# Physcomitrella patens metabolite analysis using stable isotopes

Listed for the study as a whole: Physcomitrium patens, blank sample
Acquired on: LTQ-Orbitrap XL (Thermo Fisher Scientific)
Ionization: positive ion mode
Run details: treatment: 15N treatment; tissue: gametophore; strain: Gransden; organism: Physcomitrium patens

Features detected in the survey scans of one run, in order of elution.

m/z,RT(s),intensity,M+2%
264.097,366,1.2e6,-
149.058,367,7.5e6,-
149.070,367,1.8e6,-
285.110,369,1.6e6,-
329.100,369,1.6e6,-
137.047,369,1.5e6,-
177.062,369,1.4e6,-
180.053,372,4.9e6,31
181.050,374,3.7e7,1
177.062,374,4.1e6,13
137.047,374,4.1e6,1
361.093,375,1.2e7,1
180.053,375,5.7e6,27
360.096,375,3.5e6,30
357.105,375,2.7e6,24
541.135,375,1.3e6,-
219.006,379,4.4e6,-
193.097,380,8.7e6,-
431.084,380,1.7e6,8
685.219,384,4.4e6,7
543.132,384,2.9e6,6
163.039,386,1.4e6,-
135.078,386,1.3e6,-
211.133,386,1.2e6,-
523.166,388,2.8e6,3
279.110,389,1.0e7,1
286.092,389,9.5e6,4
287.089,389,2.6e6,21
343.103,389,1.5e6,-
278.113,389,1.3e6,-
459.184,389,1.2e6,-
477.195,389,1.1e6,-
621.227,389,1.1e6,-
381.079,391,3.6e6,6
361.147,391,2.5e6,2
360.150,391,1.7e6,-
325.113,393,4.4e6,2
343.124,393,1.9e6,-
161.092,393,1.4e6,-
258.090,394,3.8e6,3
